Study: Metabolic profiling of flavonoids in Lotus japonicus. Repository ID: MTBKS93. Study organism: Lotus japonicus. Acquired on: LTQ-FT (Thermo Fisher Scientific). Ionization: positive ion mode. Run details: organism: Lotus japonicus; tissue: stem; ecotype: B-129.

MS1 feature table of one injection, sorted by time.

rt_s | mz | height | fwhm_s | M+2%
1637 | 217.070 | 1.3e4 | 12 | -
1637 | 550.841 | 1.0e4 | 82 | -
1637 | 1123.779 | 4.7e3 | 42 | -
1639 | 1026.981 | 3.3e4 | 12 | -
1639 | 374.903 | 5.1e3 | 32 | -
1641 | 349.089 | 1.8e4 | 12 | -
1641 | 581.150 | 1.7e4 | 13 | -
1641 | 260.113 | 1.5e4 | 30 | -
1641 | 374.895 | 1.4e4 | 66 | -
1641 | 889.262 | 8.1e3 | 18 | -
1641 | 405.453 | 7.6e3 | 40 | -
1644 | 1123.607 | 1.9e4 | 41 | -
1644 | 216.569 | 1.6e4 | 12 | -
1644 | 378.030 | 1.6e4 | 38 | -
1644 | 405.459 | 1.5e4 | 72 | -
1644 | 389.156 | 1.4e4 | 11 | -
1644 | 367.150 | 1.0e4 | 23 | -
1646 | 597.182 | 3.1e4 | 13 | -
1646 | 384.069 | 2.7e4 | 15 | -
1646 | 368.092 | 2.2e4 | 13 | -
1646 | 405.210 | 1.2e4 | 22 | -
1646 | 1126.645 | 9.9e3 | 95 | -
1646 | 1103.662 | 9.8e3 | 76 | -
1646 | 1121.732 | 7.7e3 | 81 | -
1646 | 224.735 | 5.0e3 | 54 | -
1650 | 1146.754 | 1.9e4 | 24 | -
1650 | 1118.680 | 1.3e4 | 100 | -
1650 | 551.335 | 5.4e3 | 94 | -
1658 | 386.088 | 2.8e4 | 16 | -
1661 | 506.187 | 2.5e4 | 11 | -
1661 | 397.598 | 1.0e4 | 11 | -
1663 | 386.603 | 3.4e4 | 14 | -
1663 | 611.161 | 2.9e4 | 17 | -
1663 | 1253.338 | 2.6e4 | 10 | -
1663 | 635.156 | 2.2e4 | 10 | -
1663 | 811.170 | 2.0e4 | 19 | -
1663 | 257.741 | 1.6e4 | 11 | -
1663 | 257.739 | 1.4e4 | 14 | -
1663 | 387.105 | 1.0e4 | 13 | -
1663 | 257.737 | 1.0e4 | 19 | -
1663 | 305.144 | 5.1e3 | 22 | -
1666 | 235.180 | 3.3e4 | 38 | -
1666 | 1067.423 | 2.6e4 | 13 | -
1666 | 467.160 | 2.3e4 | 10 | -
1666 | 941.251 | 2.2e4 | 10 | -
1666 | 1039.487 | 2.1e4 | 13 | -
1666 | 642.222 | 1.3e4 | 14 | -
1666 | 240.566 | 1.1e4 | 13 | -
1666 | 1123.743 | 1.0e4 | 62 | -
1666 | 240.564 | 8.7e3 | 13 | -
1666 | 811.396 | 7.5e3 | 29 | -
1666 | 1123.522 | 4.2e3 | 39 | -
1668 | 380.192 | 1.6e4 | 10 | -
1668 | 272.191 | 9.6e3 | 52 | -
1668 | 561.859 | 6.3e3 | 106 | -
1668 | 238.589 | 5.4e3 | 13 | -
1668 | 203.095 | 4.9e3 | 48 | -
1671 | 374.899 | 1.1e4 | 38 | -
1671 | 570.829 | 1.1e4 | 47 | -
1671 | 367.229 | 7.1e3 | 41 | -
1671 | 367.569 | 5.5e3 | 19 | -
1671 | 1123.788 | 5.2e3 | 58 | -
1671 | 609.259 | 4.7e3 | 52 | -
1673 | 398.202 | 3.3e4 | 11 | -
1673 | 403.158 | 1.8e4 | 11 | -
1677 | 294.264 | 2.6e4 | 37 | -
1677 | 380.028 | 5.8e3 | 56 | -
1679 | 810.895 | 1.7e4 | 95 | -
1679 | 405.208 | 1.6e4 | 182 | -
1679 | 382.030 | 3.9e3 | 22 | -
1683 | 1147.757 | 1.4e4 | 47 | -
1683 | 405.459 | 1.1e4 | 95 | -
1683 | 613.321 | 9.4e3 | 69 | -
1683 | 224.186 | 6.9e3 | 56 | -
1683 | 252.217 | 5.7e3 | 40 | -
1683 | 810.376 | 3.1e3 | 22 | -
1687 | 1119.683 | 8.6e3 | 69 | -
1687 | 281.170 | 5.4e3 | 59 | -
1687 | 375.233 | 5.1e3 | 42 | -
1687 | 270.137 | 4.4e3 | 31 | -
1691 | 391.284 | 1.0e4 | 118 | -
1691 | 1140.612 | 7.9e3 | 75 | -
1691 | 1125.610 | 5.6e3 | 38 | -
1691 | 295.268 | 5.0e3 | 26 | -
1691 | 1101.628 | 4.5e3 | 18 | -
1695 | 924.239 | 3.3e4 | 19 | -
1695 | 551.845 | 5.2e3 | 47 | -
1699 | 1146.755 | 2.0e4 | 40 | -
1699 | 1291.764 | 8.1e3 | 20 | -
1702 | 294.264 | 2.7e4 | 20 | -
1702 | 433.113 | 1.0e4 | 26 | -
1702 | 818.413 | 5.7e3 | 27 | -
1702 | 367.565 | 4.5e3 | 56 | -
1705 | 420.180 | 1.9e4 | 23 | -
1705 | 1123.607 | 1.8e4 | 57 | -
1705 | 551.854 | 1.3e4 | 42 | -
1705 | 250.209 | 9.0e3 | 40 | -
1705 | 203.095 | 4.6e3 | 14 | -
1708 | 587.231 | 2.5e4 | 11 | -
1708 | 919.272 | 9.3e3 | 20 | -
1710 | 943.283 | 3.7e4 | 11 | -
1710 | 374.897 | 1.4e4 | 106 | -
1710 | 786.332 | 9.8e3 | 27 | -
1710 | 561.860 | 6.5e3 | 41 | -
1713 | 235.180 | 3.0e4 | 43 | -
1713 | 209.548 | 1.7e4 | 27 | -
1713 | 459.223 | 1.7e4 | 10 | -
1713 | 506.178 | 1.3e4 | 10 | -
1713 | 519.081 | 9.6e3 | 21 | -
1713 | 405.211 | 9.4e3 | 33 | -
1713 | 379.573 | 8.8e3 | 12 | -
1715 | 304.641 | 2.9e4 | 68 | -
1715 | 209.549 | 2.0e4 | 24 | -
1715 | 534.046 | 1.3e4 | 19 | -
1715 | 282.096 | 1.3e4 | 12 | -
1715 | 420.095 | 8.9e3 | 15 | -
1715 | 551.342 | 8.7e3 | 24 | -
1715 | 609.256 | 8.4e3 | 24 | -
1715 | 811.396 | 8.3e3 | 23 | -
1718 | 515.131 | 3.2e4 | 12 | -
1718 | 377.044 | 1.1e4 | 9 | -
1718 | 503.105 | 7.8e3 | 14 | -
1720 | 611.288 | 2.6e4 | 37 | -
1720 | 282.097 | 2.5e4 | 12 | -
1720 | 540.613 | 2.3e4 | 19 | -
1720 | 258.097 | 2.1e4 | 14 | -
1720 | 743.167 | 1.7e4 | 17 | -
1720 | 279.026 | 1.6e4 | 14 | -
1720 | 759.124 | 8.7e3 | 19 | -
1720 | 1087.682 | 6.7e3 | 88 | -
1722 | 420.180 | 3.7e4 | 21 | -
1722 | 550.849 | 3.3e4 | 253 | -
1722 | 304.079 | 3.3e4 | 12 | -
1722 | 775.117 | 2.1e4 | 17 | -
1722 | 304.638 | 1.8e4 | 61 | -
1722 | 305.065 | 1.7e4 | 12 | -
1722 | 463.111 | 1.7e4 | 24 | -
1722 | 765.162 | 1.6e4 | 17 | -
1722 | 489.101 | 1.6e4 | 14 | -
1722 | 751.151 | 1.5e4 | 37 | -
1722 | 550.841 | 1.4e4 | 89 | -
1722 | 525.099 | 1.2e4 | 17 | -
1722 | 500.099 | 1.2e4 | 14 | -
1722 | 203.095 | 8.4e3 | 17 | -
1722 | 367.237 | 8.0e3 | 27 | -
1722 | 379.575 | 6.1e3 | 12 | -
1724 | 481.134 | 1.6e4 | 17 | -
1724 | 232.063 | 1.4e4 | 17 | -
1724 | 1245.311 | 1.2e4 | 14 | -
1724 | 493.100 | 7.4e3 | 14 | -
1724 | 367.234 | 7.2e3 | 29 | -
1724 | 609.260 | 5.3e3 | 23 | -
1727 | 867.216 | 1.5e4 | 17 | -
1727 | 259.735 | 1.0e4 | 26 | -
1727 | 308.001 | 9.0e3 | 24 | -
1727 | 419.089 | 7.8e3 | 17 | -
1727 | 232.062 | 6.9e3 | 12 | -
1727 | 252.401 | 5.9e3 | 17 | -
1727 | 375.234 | 4.9e3 | 37 | -
1729 | 995.280 | 3.2e4 | 10 | -
1729 | 433.107 | 3.1e4 | 14 | -
1729 | 389.597 | 1.9e4 | 31 | -
1729 | 518.118 | 1.8e4 | 17 | -
1729 | 943.268 | 1.1e4 | 10 | -
1732 | 1217.375 | 2.2e4 | 10 | -
1732 | 1086.109 | 2.1e4 | 10 | -
1732 | 602.340 | 1.5e4 | 9 | -
1732 | 1134.432 | 1.4e4 | 31 | -
1732 | 405.459 | 1.4e4 | 19 | -
1732 | 878.236 | 1.3e4 | 19 | -
1732 | 228.102 | 1.2e4 | 10 | -
1732 | 463.135 | 9.1e3 | 14 | -
1732 | 223.526 | 7.4e3 | 21 | -
1734 | 478.192 | 3.7e4 | 9 | -
1734 | 377.041 | 2.3e4 | 31 | -
1734 | 376.033 | 2.1e4 | 31 | -
1734 | 930.953 | 1.8e4 | 12 | -
1734 | 1008.720 | 1.8e4 | 30 | -
1734 | 378.026 | 5.7e3 | 34 | -
1737 | 409.184 | 3.5e4 | 12 | -
1737 | 374.145 | 3.1e4 | 12 | -
1737 | 641.172 | 2.6e4 | 7 | -
1737 | 217.097 | 2.1e4 | 9 | -
1737 | 378.620 | 2.0e4 | 26 | -
1737 | 1134.311 | 1.9e4 | 19 | -
1737 | 493.126 | 6.4e3 | 72 | -
1739 | 1219.335 | 2.1e4 | 26 | -
1739 | 757.146 | 1.5e4 | 16 | -
1739 | 1188.522 | 1.5e4 | 21 | -
1739 | 767.709 | 1.4e4 | 14 | -
1739 | 767.719 | 1.4e4 | 16 | -
1739 | 1110.668 | 1.3e4 | 23 | -
1739 | 381.036 | 9.3e3 | 40 | -
1739 | 259.732 | 8.7e3 | 26 | -
1739 | 757.331 | 6.6e3 | 9 | -
1739 | 757.319 | 5.4e3 | 19 | -
1741 | 252.741 | 3.8e4 | 16 | -
1741 | 1081.325 | 3.5e4 | 11 | -
1741 | 379.612 | 2.8e4 | 24 | -
1741 | 297.584 | 2.3e4 | 19 | -
